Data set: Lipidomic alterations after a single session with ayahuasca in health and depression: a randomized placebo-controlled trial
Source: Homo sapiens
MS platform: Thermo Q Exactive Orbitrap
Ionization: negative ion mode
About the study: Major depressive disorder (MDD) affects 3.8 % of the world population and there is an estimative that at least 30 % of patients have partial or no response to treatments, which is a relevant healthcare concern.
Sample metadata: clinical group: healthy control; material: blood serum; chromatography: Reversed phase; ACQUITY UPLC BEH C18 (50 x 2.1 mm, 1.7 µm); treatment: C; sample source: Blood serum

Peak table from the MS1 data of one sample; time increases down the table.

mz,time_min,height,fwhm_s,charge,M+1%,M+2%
475.8536,10.49,2.3e5,5,-,-,-
490.8732,10.50,4.7e5,38,-,-,-
598.3510,10.50,4.7e5,11,-,-,-
765.3407,10.50,4.4e5,33,-,-,-
156.9441,10.50,4.3e5,28,-,-,-
483.0018,10.50,3.6e5,19,-,-,-
442.9799,10.50,3.5e5,36,-,-,-
734.5683,10.50,3.4e5,6,-,-,-
671.5791,10.50,2.8e5,12,-,-,-
287.9115,10.50,2.6e5,21,-,-,-
253.2174,10.50,2.4e5,55,-,-,-
537.6825,10.50,2.2e5,7,-,-,-
635.3248,10.51,5.4e5,12,1,47,-
733.5657,10.51,4.2e5,16,-,-,-
491.2456,10.51,3.9e5,40,-,-,-
563.2801,10.51,3.9e5,21,-,-,-
256.9459,10.51,3.7e5,36,-,-,-
621.2077,10.51,3.6e5,33,-,-,-
332.8840,10.51,3.5e5,12,-,-,-
304.9642,10.51,3.0e5,32,-,-,-
183.0330,10.51,2.9e5,55,-,-,-
198.9756,10.51,2.4e5,6,-,-,-
403.1968,10.51,2.1e5,8,-,-,-
124.8492,10.51,2.1e5,8,-,-,-
173.0454,10.52,3.3e5,8,-,-,-
124.8478,10.52,2.0e5,22,-,-,-
689.5575,10.54,5.5e5,28,-,-,-
483.2634,10.54,5.3e5,59,-,-,-
711.3424,10.54,4.8e5,20,-,-,-
255.9489,10.54,4.4e5,37,-,-,-
550.8397,10.54,3.9e5,30,-,-,-
526.3317,10.54,3.6e5,31,-,-,-
675.3472,10.54,3.5e5,17,-,-,-
612.3669,10.54,3.1e5,6,-,-,-
512.8557,10.54,3.1e5,12,-,-,-
245.1031,10.54,3.1e5,10,-,-,-
338.9136,10.54,3.0e5,33,-,-,-
604.2524,10.54,2.8e5,4,-,-,-
469.3116,10.54,2.6e5,9,-,-,-
140.9725,10.54,2.5e5,37,-,-,-
535.3860,10.55,5.2e5,31,-,-,-
472.9169,10.55,4.9e5,11,-,-,-
302.9991,10.55,3.8e5,90,-,-,-
217.1082,10.55,3.2e5,11,-,-,-
216.0044,10.55,3.1e5,35,-,-,-
713.3018,10.55,3.1e5,22,-,-,-
360.0168,10.55,2.9e5,12,-,-,-
657.3163,10.55,2.8e5,7,-,-,-
229.1080,10.55,2.8e5,5,-,-,-
141.0616,10.55,2.7e5,50,-,-,-
561.4527,10.56,4.5e5,13,-,-,-
328.9590,10.56,4.3e5,35,-,-,-
375.8944,10.56,4.1e5,36,-,-,-
141.0123,10.56,3.6e5,6,-,-,-
224.9929,10.56,2.4e5,5,-,-,-
112.9823,10.56,2.3e5,5,-,-,-
510.9184,10.57,3.4e5,26,-,-,-
125.0431,10.57,2.6e5,8,-,-,-
500.9165,10.57,2.5e5,12,-,-,-
621.4739,10.58,4.9e5,13,1,58,-
376.8911,10.58,3.4e5,16,-,-,-
478.9851,10.58,2.9e5,5,-,-,-
690.5608,10.58,2.2e5,4,-,-,-
209.9341,10.58,2.0e5,11,-,-,-
195.9331,10.58,2.0e5,4,-,-,-
121.9441,10.59,5.0e5,38,-,-,-
674.3495,10.59,4.8e5,26,-,-,-
412.9505,10.59,4.1e5,53,-,-,-
156.0013,10.59,3.9e5,50,-,-,-
869.6104,10.59,3.8e5,27,-,-,-
350.8501,10.59,3.5e5,47,-,-,-
330.9470,10.59,3.2e5,27,-,-,-
314.8734,10.59,3.1e5,17,-,-,-
275.0263,10.59,2.9e5,40,-,-,-
325.3112,10.59,2.7e5,9,-,-,-
616.2704,10.59,2.7e5,3,-,-,-
300.2625,10.59,2.0e5,6,-,-,-
750.3041,10.61,4.4e5,24,-,-,-
448.9970,10.61,4.3e5,47,-,-,-
396.8765,10.61,4.0e5,36,-,-,-
727.2818,10.62,2.8e5,15,-,-,-
592.9212,10.62,2.5e5,8,-,-,-
416.9759,10.63,4.6e5,48,-,-,-
693.3390,10.63,3.9e5,25,-,-,-
372.8864,10.63,3.9e5,53,-,-,-
707.6561,10.63,3.6e5,8,-,-,-
813.3363,10.63,2.7e5,13,-,-,-
521.2779,10.63,2.6e5,8,-,-,-
216.9888,10.63,2.5e5,10,-,-,-
456.9355,10.63,2.3e5,5,-,-,-
303.1452,10.63,2.2e5,8,-,-,-
711.3040,10.64,5.4e5,20,-,-,-
675.5201,10.64,4.8e5,5,-,-,-
203.9826,10.64,4.3e5,67,-,-,-
418.9675,10.64,4.1e5,48,-,-,-
487.2902,10.64,3.8e5,11,-,-,-
428.9153,10.64,3.6e5,43,-,-,-
557.2998,10.64,2.8e5,11,-,-,-
257.0520,10.64,2.7e5,13,-,-,-
203.0296,10.64,2.5e5,11,-,-,-
437.0263,10.64,2.4e5,5,-,-,-
291.0076,10.65,4.3e5,42,-,-,-
334.9386,10.65,3.4e5,20,-,-,-
228.0453,10.65,3.3e5,13,-,-,-
203.9908,10.65,3.1e5,31,-,-,-
239.1288,10.65,2.8e5,6,-,-,-
204.0000,10.65,2.5e5,6,-,-,-
343.1762,10.65,2.4e5,6,-,-,-
608.4541,10.67,4.5e5,5,-,-,-
492.9623,10.67,4.1e5,50,-,-,-
843.3104,10.67,2.8e5,7,-,-,-
333.1556,10.67,2.7e5,5,-,-,-
178.9429,10.67,2.3e5,5,-,-,-
581.4351,10.68,5.4e5,6,-,-,-
478.9339,10.68,3.7e5,46,-,-,-
196.9943,10.68,3.6e5,57,-,-,-
464.0159,10.68,3.4e5,20,-,-,-
413.2209,10.68,3.3e5,11,-,-,-
437.2764,10.68,3.2e5,6,-,-,-
483.0016,10.68,2.8e5,16,-,-,-
151.0400,10.68,2.4e5,18,-,-,-
688.3106,10.69,4.4e5,16,-,-,-
567.3777,10.69,4.4e5,21,-,-,-
762.5073,10.69,2.8e5,4,-,-,-
751.3057,10.69,2.6e5,11,-,-,-
194.9886,10.69,2.6e5,9,-,-,-
724.2875,10.70,5.2e5,23,-,-,-
568.3531,10.70,5.1e5,28,-,-,-
334.9929,10.70,3.1e5,40,-,-,-
447.3337,10.70,3.0e5,15,-,-,-
561.3264,10.70,2.8e5,19,-,-,-
224.0233,10.70,2.8e5,35,-,-,-
801.3018,10.70,2.3e5,15,-,-,-
371.2076,10.70,2.3e5,7,-,-,-
135.0452,10.70,2.0e5,6,-,-,-
643.5547,10.71,5.1e5,19,-,-,-
141.0227,10.71,5.0e5,34,-,-,-
516.9352,10.71,4.9e5,23,-,-,-
465.2800,10.71,4.6e5,17,-,-,-
396.3926,10.71,3.9e5,7,-,-,-
314.9157,10.71,3.9e5,35,-,-,-
416.9417,10.71,3.6e5,20,-,-,-
612.3668,10.71,3.4e5,6,-,-,-
769.3667,10.71,3.1e5,22,-,-,-
456.9344,10.71,2.9e5,4,-,-,-
402.9977,10.71,2.6e5,9,-,-,-
276.9430,10.72,5.1e5,40,-,-,-
494.8992,10.72,5.0e5,32,-,-,-
141.0111,10.72,4.8e5,37,-,-,-
365.0319,10.72,3.3e5,60,-,-,-
290.8836,10.72,2.6e5,9,-,-,-
209.0043,10.74,4.3e5,35,-,-,-
203.9907,10.74,3.8e5,10,-,-,-
373.0105,10.74,3.2e5,26,-,-,-
561.2875,10.74,3.2e5,11,-,-,-
715.3948,10.74,2.0e5,11,-,-,-
223.0283,10.74,1.8e5,6,-,-,-
611.3652,10.75,5.5e5,16,-,-,-
660.5533,10.75,3.0e5,6,-,-,-
224.9929,10.75,2.4e5,10,-,-,-
531.2843,10.76,4.8e5,49,-,-,-
703.6610,10.76,3.7e5,10,-,-,-
289.1295,10.76,2.7e5,10,-,-,-
305.1608,10.76,2.7e5,4,-,-,-
216.9181,10.76,2.6e5,57,-,-,-
841.5818,10.76,2.4e5,6,-,-,-
574.9657,10.77,5.2e5,32,-,-,-
280.9789,10.77,3.4e5,11,-,-,-
353.9294,10.77,3.3e5,23,-,-,-
141.0123,10.77,3.2e5,4,-,-,-
653.4922,10.77,2.8e5,3,-,-,-
198.9755,10.77,2.4e5,15,-,-,-
464.0157,10.78,4.3e5,21,-,-,-
556.8569,10.78,3.4e5,35,-,-,-
475.2549,10.78,3.1e5,23,-,-,-
651.2467,10.78,2.8e5,15,-,-,-
225.1131,10.78,2.7e5,4,-,-,-
389.2185,10.78,2.6e5,6,-,-,-
897.3475,10.78,2.5e5,6,-,-,-
397.9310,10.79,3.0e5,11,-,-,-
359.2078,10.79,2.6e5,8,-,-,-
438.9790,10.79,2.5e5,15,-,-,-
173.0818,10.79,1.9e5,7,-,-,-
749.7032,10.81,3.6e5,9,-,-,-
874.3041,10.81,3.5e5,20,-,-,-
472.9171,10.81,3.4e5,5,-,-,-
605.4637,10.81,3.3e5,8,-,-,-
268.9015,10.81,2.7e5,13,-,-,-
487.2903,10.81,2.7e5,7,-,-,-
371.1710,10.81,2.7e5,7,-,-,-
254.9067,10.81,2.2e5,7,-,-,-
150.0020,10.81,2.2e5,8,-,-,-
705.6756,10.82,4.1e5,16,-,-,-
875.3016,10.82,3.9e5,27,-,-,-
521.2774,10.82,2.7e5,7,-,-,-
347.1711,10.82,2.6e5,4,-,-,-
328.8847,10.83,2.7e5,25,-,-,-
174.9924,10.83,2.6e5,6,-,-,-
217.0880,10.83,2.5e5,98,-,-,-
315.1811,10.83,2.5e5,11,-,-,-
465.3420,10.84,4.1e5,9,-,-,-
647.6349,10.84,2.8e5,11,-,-,-
417.2497,10.84,2.5e5,8,-,-,-
229.1445,10.84,2.4e5,8,-,-,-
309.1743,10.84,2.3e5,4,-,-,-
661.5262,10.85,4.4e5,60,-,-,-
494.5024,10.85,3.4e5,14,-,-,-
839.3258,10.85,3.4e5,24,-,-,-
194.9887,10.85,2.9e5,4,-,-,-
183.1027,10.85,2.3e5,3,-,-,-
461.2400,10.85,2.0e5,6,-,-,-
173.1182,10.85,1.9e5,9,-,-,-
507.4784,10.86,3.3e5,47,-,-,-
301.0780,10.86,2.8e5,5,-,-,-
517.3016,10.88,2.6e5,7,-,-,-
276.9588,10.89,3.8e5,13,-,-,-
252.9787,10.89,3.3e5,30,-,-,-
456.9344,10.89,2.7e5,8,-,-,-
508.5179,10.90,5.1e5,10,-,-,-
747.7239,10.90,4.4e5,11,1,68,-
253.2174,10.90,3.6e5,26,-,-,-
300.0809,10.90,3.2e5,19,-,-,-
803.7496,10.90,3.1e5,8,-,-,-
345.2284,10.90,2.9e5,13,-,-,-
338.2397,10.90,2.7e5,9,-,-,-
429.2130,10.90,2.5e5,14,-,-,-
327.1449,10.90,2.4e5,9,-,-,-
339.3268,10.91,3.9e5,44,-,-,-
745.7081,10.91,3.3e5,7,-,-,-
350.9478,10.91,3.3e5,45,-,-,-
317.0188,10.91,2.1e5,6,-,-,-
759.4036,10.92,5.2e5,17,-,-,-
791.7499,10.92,3.7e5,7,-,-,-
598.9381,10.92,2.6e5,7,-,-,-
529.4628,10.94,3.9e5,5,-,-,-
298.2472,10.94,2.6e5,4,-,-,-
156.9441,10.94,2.3e5,9,-,-,-
141.0112,10.97,4.7e5,65,-,-,-
369.3011,10.97,4.4e5,13,-,-,-
394.9778,10.97,3.7e5,44,-,-,-
469.0294,10.97,3.5e5,56,-,-,-
227.1654,10.97,3.4e5,18,-,-,-
198.9756,10.97,2.7e5,19,-,-,-
239.1287,10.97,2.7e5,7,-,-,-
315.1813,10.97,2.5e5,12,-,-,-
351.2210,10.98,4.8e5,32,-,-,-
437.4365,10.98,4.6e5,14,-,-,-
925.8104,10.98,3.6e5,8,-,-,-
285.2710,10.98,2.7e5,9,-,-,-
433.2081,10.98,2.5e5,5,-,-,-
684.5973,10.99,4.2e5,55,-,-,-
301.0107,10.99,3.2e5,39,-,-,-
871.6608,10.99,2.9e5,4,-,-,-
621.0013,10.99,2.8e5,10,-,-,-
167.9317,10.99,2.6e5,5,-,-,-
186.1136,10.99,2.6e5,9,-,-,-
489.2704,10.99,2.3e5,11,-,-,-
377.9669,10.99,2.1e5,5,-,-,-
952.8292,11.01,4.0e5,4,-,-,-
287.0448,11.01,3.7e5,13,-,-,-
926.8161,11.01,3.6e5,3,-,-,-
787.7550,11.01,2.8e5,6,-,-,-
229.1446,11.01,2.5e5,6,-,-,-
172.1425,11.01,2.3e5,14,-,-,-
284.0303,11.02,4.5e5,41,-,-,-
706.6357,11.02,4.2e5,5,-,-,-
682.5910,11.02,3.6e5,3,-,-,-
789.7702,11.02,3.5e5,9,-,-,-
211.1341,11.02,2.9e5,7,-,-,-
585.3319,11.02,2.8e5,6,-,-,-
857.6113,11.02,2.8e5,6,-,-,-
561.3267,11.02,2.7e5,6,-,-,-
329.2336,11.02,2.4e5,12,-,-,-
351.2517,11.02,2.3e5,6,-,-,-
746.5142,11.03,4.7e5,8,1,65,-
257.0520,11.03,4.0e5,25,-,-,-
549.3655,11.03,3.0e5,10,-,-,-
845.7961,11.03,2.7e5,11,-,-,-
280.9789,11.04,3.2e5,9,-,-,-
301.2021,11.04,2.8e5,6,-,-,-
719.7249,11.04,2.4e5,6,-,-,-
371.1708,11.05,3.6e5,11,-,-,-
755.5440,11.05,3.4e5,9,-,-,-
831.5883,11.05,2.5e5,4,-,-,-
385.1873,11.05,2.3e5,4,-,-,-
889.5128,11.07,3.9e5,14,-,-,-
248.0801,11.07,2.5e5,4,-,-,-
399.2024,11.07,2.4e5,5,-,-,-
931.5137,11.08,2.6e5,8,-,-,-
151.0400,11.08,2.3e5,7,-,-,-
445.2437,11.09,3.3e5,23,-,-,-
714.5082,11.09,3.1e5,11,-,-,-
200.1737,11.09,2.2e5,6,-,-,-
617.3235,11.10,3.2e5,4,-,-,-
192.1394,11.10,3.0e5,11,-,-,-
303.1816,11.10,2.7e5,6,-,-,-
358.9620,11.10,2.6e5,6,-,-,-
173.0042,11.10,2.5e5,6,-,-,-
227.1289,11.10,2.3e5,8,-,-,-
422.3020,11.10,1.8e5,4,-,-,-
776.5755,11.11,5.4e5,3,-,-,-
199.0456,11.11,5.4e5,61,-,-,-
982.5616,11.11,3.9e5,14,-,-,-
298.2470,11.11,2.5e5,9,-,-,-
1066.5484,11.13,4.9e5,7,1,66,-
731.7287,11.13,3.2e5,5,-,-,-
285.1344,11.13,2.8e5,4,-,-,-
687.5725,11.13,2.6e5,11,-,-,-
875.8438,11.13,2.3e5,5,-,-,-
1058.5810,11.13,2.3e5,8,-,-,-
877.5305,11.14,5.2e5,12,1,50,-
925.5771,11.14,4.9e5,16,-,-,-
951.5638,11.14,4.2e5,9,-,-,-
953.5544,11.14,3.8e5,9,-,-,-
882.6237,11.15,3.0e5,9,-,-,-
396.9830,11.15,2.4e5,6,-,-,-
321.1553,11.15,2.3e5,14,-,-,-
1042.5293,11.16,5.0e5,15,1,77,-
914.5589,11.16,5.0e5,18,-,-,-
963.5518,11.17,5.3e5,16,-,-,-
1006.5823,11.17,5.3e5,12,1,98,-
839.5752,11.17,5.3e5,17,-,-,-
919.5685,11.17,4.8e5,7,-,-,-
860.5683,11.17,3.3e5,4,-,-,-
429.2494,11.17,3.2e5,6,-,-,-
531.3175,11.17,2.9e5,4,-,-,-
676.2929,11.17,2.8e5,10,-,-,-
329.2331,11.17,2.1e5,4,-,-,-
977.9213,11.18,3.2e5,18,-,-,-
585.3310,11.18,2.2e5,8,-,-,-
170.9111,11.18,2.2e5,6,-,-,-
489.2705,11.20,4.3e5,8,-,-,-
401.1817,11.20,3.0e5,9,-,-,-
615.2696,11.20,2.7e5,11,-,-,-
431.2652,11.20,2.1e5,9,-,-,-
479.4836,11.21,4.2e5,21,-,-,-
853.5338,11.21,3.0e5,17,-,-,-
313.2387,11.21,2.8e5,11,-,-,-
1003.6067,11.22,4.0e5,16,1,97,-
403.2700,11.22,3.5e5,19,-,-,-
668.6033,11.22,2.0e5,5,-,-,-
881.6215,11.23,5.1e5,14,-,-,-
276.9588,11.23,3.9e5,81,-,-,-
206.9945,11.23,3.1e5,7,-,-,-
227.0925,11.23,2.9e5,9,-,-,-
387.1662,11.23,2.7e5,7,-,-,-
747.5823,11.24,4.9e5,15,-,-,-
1076.5932,11.24,3.9e5,11,1,68,-
1007.6321,11.24,3.2e5,12,-,-,-
843.5933,11.24,2.5e5,6,-,-,-
519.1494,11.24,2.5e5,8,-,-,-
457.2808,11.26,2.8e5,14,-,-,-
428.5811,11.26,2.2e5,7,-,-,-
270.2522,11.27,2.9e5,8,-,-,-
287.0447,11.27,2.8e5,7,-,-,-
135.0452,11.27,2.4e5,4,-,-,-
199.1339,11.27,2.4e5,6,-,-,-
832.5865,11.27,2.3e5,8,-,-,-
350.9477,11.28,3.6e5,38,-,-,-
377.9668,11.28,3.5e5,11,-,-,-
271.1552,11.28,2.4e5,4,-,-,-
1164.8980,11.28,2.3e5,9,-,-,-
850.6324,11.29,5.0e5,16,-,-,-
873.5884,11.29,4.9e5,11,-,-,-
859.6177,11.29,3.9e5,9,-,-,-
1075.5927,11.29,3.1e5,16,-,-,-
102.8509,11.29,2.9e5,8,-,-,-
835.6160,11.29,2.7e5,12,-,-,-
748.5844,11.29,2.7e5,11,-,-,-
457.9990,11.29,2.6e5,17,-,-,-
962.5549,11.30,4.9e5,16,-,-,-
964.5511,11.30,3.5e5,12,-,-,-
125.0431,11.30,3.3e5,14,-,-,-
327.1450,11.30,2.9e5,7,-,-,-
228.0452,11.30,2.7e5,7,-,-,-
355.0109,11.30,2.5e5,9,-,-,-
216.9176,11.30,1.8e5,6,-,-,-
898.6118,11.32,4.8e5,12,-,-,-
1113.5678,11.32,3.9e5,14,1,57,-
306.0265,11.32,2.7e5,17,-,-,-
804.5162,11.32,2.7e5,6,-,-,-
851.6321,11.33,3.4e5,9,-,-,-
1112.5697,11.33,3.3e5,12,-,-,-
764.5991,11.33,3.1e5,9,-,-,-
257.0519,11.33,2.3e5,5,-,-,-
971.8310,11.34,3.7e5,10,1,77,-
425.3278,11.34,3.1e5,9,-,-,-
187.0098,11.34,2.7e5,14,-,-,-
953.6624,11.34,2.5e5,5,-,-,-
419.2401,11.35,3.3e5,20,-,-,-
401.2545,11.36,2.6e5,15,-,-,-
470.2795,11.38,3.7e5,37,-,-,-
321.1555,11.38,3.0e5,12,-,-,-
379.1975,11.38,2.7e5,8,-,-,-
424.3882,11.38,2.6e5,6,-,-,-
273.0982,11.38,2.4e5,7,-,-,-
301.0107,11.38,2.0e5,11,-,-,-
521.5300,11.39,4.0e5,16,-,-,-
885.9004,11.39,3.5e5,10,1,71,-
535.5458,11.39,3.0e5,14,-,-,-
